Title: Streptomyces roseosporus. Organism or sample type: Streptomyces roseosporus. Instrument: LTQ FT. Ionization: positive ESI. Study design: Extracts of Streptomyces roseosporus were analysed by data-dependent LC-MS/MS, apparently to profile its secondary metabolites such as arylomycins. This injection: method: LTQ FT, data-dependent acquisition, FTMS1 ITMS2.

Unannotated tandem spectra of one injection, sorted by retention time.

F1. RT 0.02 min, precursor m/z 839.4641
Ion m/z,I
821.4637,525
820.8147,129
811.4679,37
803.4830,35
542.1255,134
471.1266,60
457.0490,207
439.1963,123
414.1436,1000
383.1706,405
355.2002,131
311.2137,57
309.1819,67
298.2256,518
280.3065,68

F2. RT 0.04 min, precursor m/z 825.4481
Ion m/z,I
807.3167,643
797.3756,47
789.4004,32
542.1222,131
471.1055,59
443.0623,234
425.1727,121
414.1263,1000
383.1497,406
355.1688,122
311.2180,55
309.2320,66
284.2358,420
266.2258,62

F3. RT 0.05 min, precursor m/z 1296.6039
Ion m/z,I
1278.5736,138
1277.5665,247
1276.5146,515
1260.5355,43
1259.5571,89
1258.5016,141
1242.6151,87
1241.5889,228
1240.5674,360
1211.5752,46
1210.5471,74
1133.5533,51
1132.5177,98
1118.4105,534
1056.4802,39
1024.1174,363
1002.3868,41
933.3636,55
846.3127,1000
661.2982,142

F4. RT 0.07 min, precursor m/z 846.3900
Ion m/z,I
829.4596,488
828.5320,74
827.3823,53
819.4984,197
818.6384,34
817.4005,56
811.4133,48
801.4254,55
799.4208,172
758.4202,34
757.2975,181
740.2864,160
686.2893,120
669.2627,181
668.3103,46
661.3483,1000
572.2798,114
555.2061,108
518.2886,109
501.2839,55
484.2296,76
429.3078,195
412.2769,30
390.2554,33
358.2477,74
341.2569,30

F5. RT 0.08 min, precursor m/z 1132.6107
Ion m/z,I
1115.5514,120
1114.4674,284
1103.4729,85
1097.4827,122
1096.4851,167
1087.5420,35
917.4608,34
895.3788,70
894.4215,1000
877.3881,86
876.4050,202
865.4407,43
859.3888,86
858.4113,184
743.4112,89
735.3848,30
679.3125,40
660.3916,32

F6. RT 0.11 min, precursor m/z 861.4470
Ion m/z,I
844.4725,411
843.4569,1000
834.5131,182
833.5071,405
832.5240,51
831.4882,75
826.5226,36
825.4779,76
816.5105,49
815.5046,89
814.5220,157
813.4655,346
742.4913,32
665.3325,40
647.3365,54
564.3070,54

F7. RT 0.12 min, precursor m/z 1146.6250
Ion m/z,I
1129.5267,164
1128.5588,425
1127.6875,82
1117.4861,124
1111.4869,146
1110.5525,203
1099.5448,31
931.4514,32
909.4675,35
908.4011,431
895.4331,115
894.3992,1000
891.3953,103
890.4633,113
877.4463,104
876.4064,216
865.4135,43
859.3680,102
858.4604,179
832.3708,37
749.3170,151
743.4550,97
731.3920,36
679.3363,52
660.4360,39
511.2556,59

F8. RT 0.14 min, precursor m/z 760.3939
Ion m/z,I
743.2921,40
742.3435,1000
741.6141,110
724.2473,45
685.3552,498
684.6635,38
584.2700,142
406.2692,55
388.1783,44
355.1922,55

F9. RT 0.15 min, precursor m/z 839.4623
Ion m/z,I
823.4010,172
822.4442,1000
821.7402,146
812.3694,76
804.3689,55
543.1738,156
542.1478,110
472.1406,64
471.1321,52
458.0811,227
457.0664,218
440.2233,119
439.2725,113
416.2756,52
415.1637,916
414.1705,1000
384.1717,337
383.1920,425
356.2014,99
355.1635,144
312.1978,55
311.2246,75
310.2213,66
309.1990,85
299.2607,391
298.2225,613
284.1780,30
283.2030,33
281.2454,63
280.2701,83

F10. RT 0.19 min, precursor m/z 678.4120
Ion m/z,I
661.3674,61
660.3751,174
659.2864,79
589.2477,1000
571.3144,60
457.0456,38
298.2199,48
253.0776,104

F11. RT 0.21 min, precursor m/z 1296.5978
Ion m/z,I
1278.5383,32
1119.4348,149
1118.4296,296
1025.0978,137
1024.0758,623
847.3287,292
846.3419,1000
661.3453,115

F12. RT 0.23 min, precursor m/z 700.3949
Ion m/z,I
683.4618,360
682.4232,1000
670.4929,51
664.4230,47
653.4589,97
652.4662,256
629.3899,42
612.4080,156
611.3967,468
593.4242,66
581.3982,31
479.4073,36
462.3791,37
461.3753,143
403.2081,37

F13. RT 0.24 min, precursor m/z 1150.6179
Ion m/z,I
1132.5537,225
1131.5922,279
1130.5737,418
1119.4872,78
1114.5754,140
1113.5807,172
1112.6367,155
1061.4559,56
933.4446,116
926.4209,84
915.4027,65
912.4800,1000
911.7384,148
910.4526,265
909.5123,80
898.3793,74
897.4200,135
896.4294,451
895.4694,236
894.4508,158
893.4426,72
892.4618,75
879.4536,60
878.4410,96
876.4413,78
860.4567,88
846.4125,354
845.7303,53
832.4125,61
823.3097,132
818.3671,510
751.4306,67
747.3595,74
660.4569,74
608.3140,119
580.2838,62

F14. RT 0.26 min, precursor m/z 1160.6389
Ion m/z,I
1143.5820,138
1142.6233,482
1141.7616,119
1140.7699,58
1132.5336,40
1131.5220,113
1125.5657,142
1124.6116,189
1123.7317,40
1115.5778,39
1113.4739,43
945.5028,55
922.4657,68
920.4500,30
908.4202,360
895.4321,55
894.4293,1000
891.4401,98
890.4803,118
877.4419,92
876.4415,205
865.4491,43
859.4210,88
858.4005,237
846.4265,46
763.4060,149
745.3706,36
743.4443,111
679.2058,51
660.4263,37
511.2806,55

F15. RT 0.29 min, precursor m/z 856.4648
Ion m/z,I
854.6504,39
839.4075,144
838.4001,1000
837.3677,318
820.4192,49
794.5344,42
742.3132,175
741.6134,36
724.2538,637
685.3425,610
684.7230,33
670.3863,52
502.2360,336
484.2577,89
430.1208,109
415.1331,33
414.1601,53
399.1109,37
388.1433,32
370.1376,47
298.2219,73

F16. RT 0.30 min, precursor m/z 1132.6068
Ion m/z,I
1116.5702,110
1115.5837,237
1114.5631,252
1104.5562,52
1103.5165,76
1098.5604,101
1097.5535,186
1096.5615,126
1087.5808,33
917.5074,35
896.4514,137
895.4314,447
894.4674,1000
878.4645,60
877.4808,151
876.4762,174
865.4503,32
860.4574,62
859.4418,128
858.4585,130
744.5042,38
743.4834,87
735.3871,31
679.3871,34
660.4878,32

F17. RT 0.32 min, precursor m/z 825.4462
Ion m/z,I
809.4863,124
808.3898,1000
798.4952,55
790.3978,55
642.3325,51
543.1874,136
542.1610,88
472.1357,49
471.1699,39
444.1315,200
443.1248,188
426.2364,88
425.2337,103
415.1652,745
414.1727,813
384.1873,288
383.1913,323
356.2003,91
355.1714,109
312.2024,33
311.2083,50
310.2084,57
309.2516,59
285.2691,249
284.2713,477
266.2767,55

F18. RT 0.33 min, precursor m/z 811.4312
Ion m/z,I
794.5052,153
793.4559,460
792.4076,455
767.4420,184
766.3942,458
754.5160,73
753.4894,190
748.5016,47
740.5007,70
736.3849,57
735.3921,169
709.4379,34
708.4591,100
707.4447,221
692.4930,40
691.4456,85
652.4142,39
636.4340,52
635.3960,309
634.4008,1000
627.3405,41
626.3527,471
614.2241,39
563.4397,105
562.4395,337
538.4158,37
537.3909,158
536.3766,62
520.3475,88
519.3241,90
518.4171,31
491.3165,60
411.2166,73

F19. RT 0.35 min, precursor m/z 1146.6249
Ion m/z,I
1130.5884,158
1129.5878,334
1128.5936,386
1118.5642,56
1117.4933,87
1113.5397,32
1112.5414,121
1111.5543,199
1110.5604,150
1101.5828,41
985.4146,33
931.5312,46
910.4510,64
909.4805,180
908.4807,396
896.4515,130
895.4495,380
894.4399,1000
892.4711,52
891.4723,143
890.4465,95
878.4773,63
877.4775,153
876.4148,174
865.4711,31
860.4911,57
859.4408,131
858.4717,133
832.4996,31
750.4330,53
749.4429,136
744.5283,42
743.5137,94
679.3837,37
660.4748,41
511.2595,68

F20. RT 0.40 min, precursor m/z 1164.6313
Ion m/z,I
1146.5911,309
1145.5649,272
1144.6119,376
1133.5486,67
1128.5713,129
1127.5562,131
1126.5945,153
947.4713,76
926.4089,1000
924.4669,50
912.4736,354
911.6978,97
910.4773,145
909.4918,60
908.4989,127
897.4504,102
896.4486,334
895.4554,157
894.4751,83
879.4528,48
878.4315,68
860.4263,284
859.5454,85
858.4482,91
846.3351,183
832.4448,217
831.6898,74
830.4714,72
823.4181,79
818.3682,247
765.3831,54
761.3884,98
672.4109,51
608.4064,83
580.1963,60
487.3729,68

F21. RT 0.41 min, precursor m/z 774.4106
Ion m/z,I
764.9203,86
764.3135,205
757.4761,138
756.3748,638
755.4056,1000
752.5249,75
746.5073,102
745.4910,164
737.3934,128
730.4940,118
729.4027,212
718.1895,59
717.3940,68
712.5176,61
711.4325,71
709.5226,73
702.4110,68
699.4397,185
698.3521,63
684.4653,179
659.5651,92
658.5278,102
656.3329,72
655.3183,96
654.4043,67
648.3805,62
643.4164,67
626.4797,73
611.4724,70
608.4250,108
590.5839,59
589.6013,117
588.5081,240
546.4012,65
530.4817,64
503.5793,64

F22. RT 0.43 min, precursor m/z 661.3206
Ion m/z,I
645.2510,51
644.3115,214
643.5229,215
642.5879,151
626.3359,64
573.3005,113
572.3498,731
571.7487,151
556.2234,122
555.1521,1000
537.2020,35
519.2803,63
518.2894,624
502.3622,57
501.3543,542
500.5949,125
485.2231,66
484.2614,732
483.5013,221
430.2471,94
429.2862,975
412.2561,43
400.1974,33
390.2379,147
359.2349,36
358.2313,364
341.2640,37
329.0920,71
323.3161,36

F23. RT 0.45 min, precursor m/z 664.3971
Ion m/z,I
655.1527,77
654.0683,138
647.4451,247
646.4229,1000
645.3350,383
635.4989,68
628.3838,97
620.4083,78
619.3405,84
617.3932,67
616.5287,97
607.2161,54
593.4849,49
576.4116,92
575.3891,878
574.4888,470
573.5603,111
559.3405,57
558.4103,52
557.3316,294
556.4360,93
545.4745,57
520.2684,152
519.2926,88
503.2584,149
502.2885,82
501.3083,61
486.2343,159
485.2567,113
484.3213,49
438.0479,79
431.2865,171
430.3053,104
429.3227,63
298.3399,97
253.0992,70

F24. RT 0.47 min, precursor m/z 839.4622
Ion m/z,I
828.0209,83
827.1558,126
821.6218,46
820.3209,99
819.4762,463
818.4587,1000
817.8276,60
813.5387,51
808.5143,206
807.3773,56
806.5211,62
804.4587,107
800.4139,107
795.5204,47
794.5896,119
793.4739,174
792.3678,144
791.4537,69
790.4613,79
788.4666,148
779.4894,56
748.2928,44
747.4301,49
738.3206,62
737.3003,66
722.4376,66
721.3198,76
719.3687,48
717.5199,45
706.3760,54
705.2736,47
674.4960,47
673.4000,70
665.6572,48
656.5723,66
651.6323,55

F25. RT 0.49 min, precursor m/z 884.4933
Ion m/z,I
867.4049,52
866.4979,111
865.7214,72
813.3502,54
795.3749,41
767.4337,30
752.4232,44
713.5034,38
700.3304,107
699.3110,1000

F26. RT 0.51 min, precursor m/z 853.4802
Ion m/z,I
843.7286,138
842.9243,121
836.4995,343
835.4792,901
834.5524,1000
833.9128,275
826.7417,118
825.6183,127
824.5480,298
817.5123,117
816.3766,216
810.5649,107
809.4906,163
808.2422,354
804.4067,161
795.6140,124
790.5448,101
789.4633,94
778.5795,97
763.0953,143
760.2739,104
739.4862,140
738.5917,146
737.4509,118
735.5574,98
721.3130,107
669.4467,437
668.3406,106
667.4437,308
666.5818,98
556.2816,131
542.1766,97
471.1133,167
414.2058,475
383.1225,228
312.2511,302

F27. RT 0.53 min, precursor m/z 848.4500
Ion m/z,I
831.4878,162
830.4797,476
829.4860,1000
821.5353,55
820.5321,211
819.5266,437
818.6660,59
817.4788,78
812.4512,49
811.4917,83
802.4991,53
801.5038,135
800.5183,145
799.4661,354
759.3755,35
758.4047,165
741.3118,134
687.3678,89
686.5356,41
670.2826,120
669.3059,55
663.3295,152
662.3553,765
661.3625,237
647.3540,54
573.3566,68
564.3024,56
556.2331,59
555.1575,37
519.2927,60
518.2781,42
485.2533,37
484.2766,35
430.3126,93
429.3240,92
358.2526,37

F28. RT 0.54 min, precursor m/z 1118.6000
Ion m/z,I
1101.5621,265
1100.6062,668
1099.6658,226
1098.6899,44
1089.5793,212
1083.5254,315
1082.6492,458
1082.0448,98
1073.5747,114
1071.5956,76
1019.5399,57
933.5366,46
917.5648,42
908.4861,64
903.4736,100
902.4434,51
894.4147,1000
885.4008,53
880.4652,85
879.4526,80
877.4597,99
876.4572,194
865.3225,68
859.4149,73
858.3894,172
846.3773,49
804.4476,67
803.3468,43
743.4361,184
725.4509,76
721.4092,67
714.4559,56
703.4194,69
679.3176,51
661.3380,70
660.4662,53

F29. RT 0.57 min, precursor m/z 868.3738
Ion m/z,I
851.3882,40
850.4312,66
849.4801,47
798.4259,34
797.3849,139
751.3729,50
684.3658,142
683.3630,1000
612.3884,36

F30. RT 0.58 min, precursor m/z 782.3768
Ion m/z,I
766.4133,44
765.4528,257
764.4572,403
763.3794,69
739.4465,83
738.3938,429
726.4330,37
725.4125,195
720.3188,53
708.3988,34
707.3654,144
682.3436,37
680.4498,56
679.4108,281
663.4106,73
624.4446,51
614.3112,48
607.3611,160
606.3531,1000
603.2720,35
535.3777,62
534.3842,386
509.3727,134
508.3703,77
492.3161,74
491.3199,82
490.4076,30
463.3719,51
411.2469,57

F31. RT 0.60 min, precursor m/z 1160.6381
Ion m/z,I
1145.6395,38
1144.5924,208
1143.5681,384
1142.5905,432
1133.6034,41
1132.6034,75
1131.5436,88
1126.5983,130
1125.5940,196
1124.6072,144
1115.5792,46
978.4395,39
945.5051,51
922.5034,58
910.4781,57
909.4713,129
908.4581,322
896.4482,135
895.4453,389
894.4530,1000
892.4579,56
891.4454,122
890.4462,86
878.4382,58
877.4406,139
876.3776,178
860.4460,65
859.4481,124
858.3994,192
846.4042,41
764.3859,59
763.3612,148
744.5095,38
743.5125,100
679.3513,42
511.2750,52

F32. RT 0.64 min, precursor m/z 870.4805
Ion m/z,I
852.4597,108
851.4650,101
799.4375,36
798.4255,136
780.4318,36
752.4294,43
685.3394,219
684.3453,1000
683.3815,330

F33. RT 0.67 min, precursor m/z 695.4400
Ion m/z,I
686.2007,209
685.1201,260
679.4133,79
678.3823,432
677.3603,1000
676.3745,860
667.5140,127
666.3901,94
659.4484,116
658.4114,88
653.5872,115
651.4820,189
650.4594,309
649.6287,115
648.3969,84
637.5938,87
635.3474,82
634.3702,97
633.3540,80
632.3384,93
621.4146,138
606.3665,104
605.4204,203
604.5396,115
596.3477,84
593.3663,77
582.3766,78
581.3847,93
566.3621,91
563.3677,96
548.3168,79
503.2676,233
502.3085,113
496.4034,106
491.4151,87
479.3015,78

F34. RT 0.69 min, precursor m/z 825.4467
Ion m/z,I
812.9534,98
806.4852,100
805.4587,406
804.4366,1000
799.8289,55
794.5447,156
793.3756,73
792.3823,299
787.4189,56
786.3943,76
779.4695,84
778.4646,176
776.5042,58
765.6027,78
760.2938,52
758.4382,67
751.4714,59
733.2842,64
709.5891,56
707.4232,52
661.4884,54
637.4072,93
608.2360,53
525.3441,68
524.1750,56
479.3298,56
440.3033,70
439.4160,69
414.2781,79
383.2718,77
352.3284,195
351.2187,148
323.3217,604
321.2614,150
281.3391,65
280.2178,70

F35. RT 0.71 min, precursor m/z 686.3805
Ion m/z,I
669.4141,392
668.4427,1000
667.5269,161
656.4463,58
650.4508,46
639.4615,87
638.4310,244
615.4148,54
598.4606,129
597.4453,417
596.6418,38
579.4009,65
567.4374,34
501.3346,35
465.3981,39
448.4178,33
447.3720,123
358.2969,57
355.2428,36
331.2007,129
314.1638,34

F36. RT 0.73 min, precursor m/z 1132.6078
Ion m/z,I
1118.5951,244
1117.5751,399
1116.5944,458
1106.5604,80
1105.5817,118
1100.5737,184
1099.5636,293
1098.5229,234
1089.5416,60
926.4204,38
919.5132,96
912.4742,183
901.4617,46
898.4417,438
897.4733,388
896.4696,1000
895.4777,410
894.4768,116
880.4767,78
879.4728,138
878.4816,197
877.4706,76
862.4165,76
861.4127,107
860.4713,151
859.4366,63
846.3755,42
832.4148,181
818.4424,66
804.4521,179
745.4794,65
744.4987,71
743.4910,63
737.4703,39
660.4888,38
608.3163,51

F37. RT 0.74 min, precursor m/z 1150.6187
Ion m/z,I
1134.5817,83
1133.5992,131
1132.5564,165
1115.5883,58
1114.5667,68
1061.4886,56
934.4730,38
933.4225,77
926.4169,74
915.4143,48
914.4438,148
913.4486,457
912.4510,1000
899.4409,87
898.4493,80
895.4758,54
894.4460,76
876.4523,38
848.3927,69
847.4144,183
846.3763,384
832.4728,57
824.3710,43
823.3462,97
820.4485,75
819.4500,217
818.4098,414
804.4565,41
761.5541,35
747.3874,48
672.4675,37
660.4750,40
609.3489,37
608.3276,99
580.3179,51
487.2863,36

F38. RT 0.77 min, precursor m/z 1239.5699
Ion m/z,I
1237.8446,448
1222.5961,181
1221.5961,627
1220.5510,997
1219.5427,1000
1210.7457,164
1209.7261,110
1208.5885,110
1206.9253,95
1205.9120,170
1203.5529,116
1202.5809,173
1201.6121,199
1195.7618,213
1194.6840,130
1193.7793,247
1184.9550,106
1175.8879,165
1173.4893,182
1156.6516,172
1155.5597,97
1148.4221,149
1138.5444,104
1130.3431,120
1129.5153,107
1053.7839,166
1002.5476,143
1001.5287,121
1000.4490,450
999.4127,342
998.3323,142
986.4948,305
985.4911,849
984.5573,518
933.5226,109
789.4073,236

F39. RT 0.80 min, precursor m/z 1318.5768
Ion m/z,I
1316.9258,87
1301.5149,122
1300.6635,373
1299.6686,879
1298.5801,1000
1289.6760,87
1287.3448,153
1286.3887,99
1285.6989,73
1284.8567,120
1282.5605,137
1281.6091,215
1280.6416,224
1274.6888,79
1273.6575,132
1272.5087,126
1268.8696,93
1263.8104,81
1262.5959,87
1253.6217,96
1227.5188,77
1170.8593,81
1155.6044,97
1140.5970,216
1139.7343,71
1134.4967,89
1133.6290,133
1132.7284,131
1101.7200,81
1078.5463,152
1064.5095,108
1046.2177,217
984.4967,92
948.4546,69
894.4463,80
868.4214,771

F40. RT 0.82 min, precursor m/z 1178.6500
Ion m/z,I
1160.5813,479
1159.5819,624
1158.5651,574
1144.9954,84
1142.5983,150
1141.5431,165
961.4025,74
940.4816,362
939.4464,103
938.4581,95
926.3905,1000
924.5323,97
912.4280,441
911.4835,147
910.4304,359
909.5049,167
908.5201,185
894.4746,107
893.4360,93
892.4977,142
890.3185,74
874.3773,231
873.4253,78
872.4750,98
860.4207,195
858.4056,79
846.4758,199
845.6613,83
844.4651,78
832.4232,301
823.4054,104
779.4094,114
775.4310,133
608.3798,97
501.4312,75
487.3481,74
